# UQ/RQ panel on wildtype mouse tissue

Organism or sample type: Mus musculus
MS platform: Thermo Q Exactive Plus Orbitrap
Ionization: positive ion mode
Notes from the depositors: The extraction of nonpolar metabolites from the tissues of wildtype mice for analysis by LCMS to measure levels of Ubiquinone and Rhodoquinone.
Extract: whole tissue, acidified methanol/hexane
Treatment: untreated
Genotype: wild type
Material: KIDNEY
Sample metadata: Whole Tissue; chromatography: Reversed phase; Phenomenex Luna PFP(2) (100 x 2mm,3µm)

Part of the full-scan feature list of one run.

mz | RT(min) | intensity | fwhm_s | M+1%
912.564 | 10.64 | 2.0e4 | 15 | -
706.584 | 10.65 | 3.3e4 | 15 | -
910.545 | 10.65 | 2.6e4 | 3 | -
848.460 | 10.65 | 2.2e4 | 3 | -
942.483 | 10.65 | 1.9e4 | 9 | -
859.536 | 10.66 | 3.4e4 | 1 | -
747.580 | 10.66 | 3.4e4 | 1 | -
840.442 | 10.66 | 2.5e4 | 1 | -
779.572 | 10.66 | 4.3e4 | 7 | -
730.571 | 10.66 | 2.2e4 | 8 | -
859.545 | 10.67 | 3.0e4 | 3 | -
864.454 | 10.67 | 2.1e4 | 3 | -
886.550 | 10.67 | 1.9e4 | 3 | -
747.605 | 10.67 | 3.9e4 | 2 | -
874.478 | 10.68 | 2.7e4 | 10 | -
839.559 | 10.68 | 2.6e4 | 10 | -
882.503 | 10.68 | 2.0e4 | 6 | -
859.536 | 10.68 | 3.7e4 | 18 | -
802.440 | 10.68 | 3.3e4 | 8 | -
885.564 | 10.68 | 2.7e4 | 2 | -
910.556 | 10.69 | 2.5e4 | 2 | -
906.602 | 10.70 | 3.6e4 | 2 | -
840.425 | 10.70 | 2.3e4 | 4 | -
805.545 | 10.70 | 2.0e4 | 3 | -
884.540 | 10.71 | 2.3e4 | 6 | -
803.475 | 10.71 | 2.2e4 | 1 | -
906.629 | 10.72 | 3.7e4 | 1 | 35
860.523 | 10.73 | 2.2e4 | 16 | -
805.555 | 10.73 | 2.4e4 | 1 | -
910.549 | 10.73 | 2.9e4 | 8 | -
706.590 | 10.73 | 2.8e4 | 2 | -
856.441 | 10.73 | 2.0e4 | 1 | -
874.474 | 10.73 | 3.2e4 | 8 | -
876.572 | 10.73 | 3.0e4 | 1 | -
747.585 | 10.74 | 3.5e4 | 2 | -
907.485 | 10.74 | 2.0e4 | 1 | -
803.478 | 10.74 | 1.8e4 | 2 | -
824.461 | 10.74 | 2.5e4 | 2 | -
634.531 | 10.74 | 2.3e4 | 14 | -
876.561 | 10.75 | 2.5e4 | 1 | -
839.558 | 10.75 | 2.6e4 | 6 | -
747.593 | 10.75 | 3.0e4 | 1 | -
706.583 | 10.76 | 2.4e4 | 2 | -
856.576 | 10.76 | 1.9e4 | 4 | -
912.587 | 10.76 | 2.2e4 | 1 | -
906.602 | 10.76 | 3.7e4 | 3 | -
848.465 | 10.76 | 2.3e4 | 4 | -
882.504 | 10.76 | 2.2e4 | 1 | -
876.563 | 10.76 | 2.9e4 | 6 | -
864.431 | 10.77 | 2.5e4 | 4 | -
781.568 | 10.77 | 2.8e4 | 2 | -
858.504 | 10.77 | 3.1e4 | 1 | -
830.581 | 10.78 | 3.9e4 | 2 | -
884.528 | 10.78 | 2.4e4 | 6 | -
885.554 | 10.78 | 3.0e4 | 13 | -
805.566 | 10.78 | 2.6e4 | 1 | -
886.538 | 10.79 | 2.0e4 | 5 | -
882.496 | 10.79 | 2.3e4 | 14 | -
802.436 | 10.80 | 2.5e4 | 2 | -
901.557 | 10.80 | 1.9e4 | 18 | -
804.548 | 10.80 | 4.6e4 | 21 | -
706.588 | 10.81 | 3.2e4 | 2 | -
634.537 | 10.81 | 2.4e4 | 2 | -
824.463 | 10.81 | 2.4e4 | 2 | -
755.570 | 10.81 | 2.0e4 | 9 | -
798.531 | 10.82 | 3.9e4 | 9 | -
747.593 | 10.82 | 3.6e4 | 16 | -
858.515 | 10.82 | 3.4e4 | 3 | -
840.576 | 10.82 | 2.3e4 | 15 | -
634.529 | 10.82 | 2.3e4 | 3 | -
906.629 | 10.82 | 4.1e4 | 4 | -
720.576 | 10.83 | 3.5e4 | 8 | -
706.586 | 10.83 | 3.1e4 | 7 | -
858.508 | 10.83 | 3.2e4 | 4 | -
706.580 | 10.83 | 2.7e4 | 1 | -
788.639 | 10.84 | 6.6e4 | 31 | -
902.589 | 10.84 | 3.1e4 | 8 | -
910.552 | 10.84 | 3.1e4 | 4 | -
856.570 | 10.84 | 2.2e4 | 9 | -
858.518 | 10.84 | 3.5e4 | 1 | -
798.534 | 10.84 | 3.1e4 | 1 | -
803.478 | 10.84 | 1.9e4 | 5 | -
805.570 | 10.85 | 2.6e4 | 1 | -
839.554 | 10.85 | 2.1e4 | 1 | -
634.538 | 10.86 | 2.2e4 | 1 | -
883.530 | 10.86 | 3.6e4 | 33 | -
805.564 | 10.86 | 2.2e4 | 6 | -
864.452 | 10.87 | 2.0e4 | 5 | -
925.511 | 10.87 | 1.8e4 | 26 | -
848.454 | 10.87 | 2.9e4 | 7 | -
804.568 | 10.88 | 3.4e4 | 14 | -
858.517 | 10.88 | 3.2e4 | 6 | -
830.450 | 10.88 | 2.4e4 | 2 | -
864.425 | 10.88 | 2.3e4 | 1 | -
730.571 | 10.88 | 2.4e4 | 37 | -
876.572 | 10.88 | 2.8e4 | 4 | -
908.501 | 10.88 | 2.1e4 | 3 | -
912.561 | 10.88 | 1.9e4 | 4 | -
825.456 | 10.88 | 1.9e4 | 1 | -
634.531 | 10.89 | 2.2e4 | 4 | -
902.594 | 10.89 | 2.9e4 | 2 | -
802.440 | 10.89 | 3.0e4 | 11 | -
900.553 | 10.89 | 3.0e4 | 4 | -
839.560 | 10.89 | 2.3e4 | 6 | -
902.568 | 10.90 | 2.6e4 | 3 | -
798.551 | 10.90 | 2.5e4 | 3 | -
864.450 | 10.90 | 2.5e4 | 2 | -
852.560 | 10.90 | 2.0e4 | 1 | -
634.539 | 10.90 | 2.5e4 | 1 | -
822.614 | 10.90 | 1.8e4 | 2 | -
817.572 | 10.91 | 2.4e4 | 1 | -
798.562 | 10.92 | 2.3e4 | 5 | -
816.578 | 10.92 | 4.8e4 | 1 | -
821.458 | 10.92 | 1.9e4 | 4 | -
864.423 | 10.92 | 2.4e4 | 1 | -
912.561 | 10.92 | 1.9e4 | 1 | -
795.603 | 10.92 | 3.4e4 | 5 | -
846.447 | 10.93 | 2.4e4 | 2 | -
830.580 | 10.93 | 2.0e4 | 2 | -
906.632 | 10.93 | 3.6e4 | 3 | -
867.456 | 10.93 | 3.1e4 | 25 | -
910.542 | 10.93 | 2.7e4 | 5 | -
870.446 | 10.93 | 1.8e4 | 1 | -
902.571 | 10.94 | 2.6e4 | 8 | 62
884.523 | 10.94 | 2.5e4 | 22 | -
817.582 | 10.94 | 2.3e4 | 6 | -
874.462 | 10.95 | 3.2e4 | 12 | -
840.423 | 10.95 | 2.7e4 | 11 | -
774.431 | 10.95 | 2.6e4 | 3 | -
748.422 | 10.95 | 2.5e4 | 2 | -
634.531 | 10.95 | 2.3e4 | 19 | -
720.578 | 10.95 | 3.2e4 | 5 | -
944.499 | 10.95 | 1.9e4 | 1 | -
846.462 | 10.96 | 1.9e4 | 2 | -
899.472 | 10.96 | 1.8e4 | 9 | -
886.512 | 10.97 | 1.8e4 | 2 | -
832.459 | 10.97 | 3.9e4 | 4 | -
892.469 | 10.97 | 2.0e4 | 4 | -
865.446 | 10.97 | 1.9e4 | 3 | -
908.489 | 10.97 | 2.8e4 | 6 | -
824.453 | 10.98 | 6.9e4 | 14 | 50
868.447 | 10.98 | 3.3e4 | 12 | -
870.440 | 10.98 | 2.1e4 | 2 | -
906.604 | 10.98 | 3.1e4 | 2 | -
849.464 | 10.98 | 2.0e4 | 9 | -
780.426 | 10.98 | 4.6e4 | 3 | -
805.462 | 10.98 | 3.6e4 | 3 | -
847.463 | 10.98 | 2.1e4 | 5 | -
885.539 | 10.99 | 2.8e4 | 3 | -
941.482 | 10.99 | 2.5e4 | 32 | -
898.469 | 10.99 | 2.0e4 | 8 | -
823.454 | 10.99 | 6.1e4 | 10 | -
831.452 | 10.99 | 4.9e4 | 11 | -
832.434 | 10.99 | 4.4e4 | 2 | 53
848.452 | 10.99 | 3.2e4 | 5 | -
846.445 | 10.99 | 2.9e4 | 2 | -
875.464 | 10.99 | 2.2e4 | 2 | -
826.453 | 10.99 | 2.6e4 | 4 | -
821.455 | 10.99 | 2.1e4 | 7 | -
798.447 | 10.99 | 2.8e4 | 7 | -
830.443 | 11.00 | 7.0e4 | 7 | -
781.432 | 11.00 | 3.4e4 | 7 | -
943.489 | 11.00 | 3.4e4 | 10 | -
782.460 | 11.00 | 2.8e4 | 2 | 43
804.456 | 11.00 | 4.9e4 | 8 | -
771.518 | 11.00 | 3.8e4 | 2 | -
870.440 | 11.00 | 2.3e4 | 2 | -
799.435 | 11.00 | 1.9e4 | 1 | -
945.490 | 11.01 | 2.6e4 | 9 | -
896.475 | 11.01 | 2.1e4 | 6 | -
851.489 | 11.01 | 1.9e4 | 13 | -
876.571 | 11.01 | 2.0e4 | 2 | -
858.503 | 11.01 | 2.6e4 | 1 | -
766.769 | 11.01 | 1.9e4 | 3 | -
833.460 | 11.01 | 1.9e4 | 12 | -
805.459 | 11.02 | 2.9e4 | 2 | -
706.580 | 11.02 | 2.2e4 | 2 | -
799.456 | 11.02 | 1.8e4 | 5 | -
906.602 | 11.02 | 2.9e4 | 2 | -
869.445 | 11.02 | 2.8e4 | 7 | -
802.439 | 11.02 | 2.3e4 | 2 | -
832.461 | 11.02 | 3.8e4 | 3 | -
906.629 | 11.03 | 3.6e4 | 5 | -
858.517 | 11.03 | 2.5e4 | 1 | -
848.450 | 11.03 | 2.9e4 | 2 | -
848.456 | 11.03 | 3.0e4 | 8 | -
894.478 | 11.03 | 1.8e4 | 1 | -
802.458 | 11.03 | 2.3e4 | 2 | -
720.568 | 11.04 | 3.0e4 | 1 | -
781.581 | 11.04 | 2.4e4 | 1 | -
817.585 | 11.04 | 2.0e4 | 2 | -
944.491 | 11.04 | 2.4e4 | 7 | -
839.558 | 11.04 | 2.4e4 | 9 | -
912.564 | 11.04 | 2.1e4 | 3 | -
780.447 | 11.04 | 3.3e4 | 3 | -
755.556 | 11.04 | 2.2e4 | 6 | -
882.504 | 11.05 | 1.8e4 | 1 | -
858.517 | 11.05 | 3.1e4 | 1 | -
817.576 | 11.05 | 2.2e4 | 1 | -
826.458 | 11.05 | 1.9e4 | 2 | -
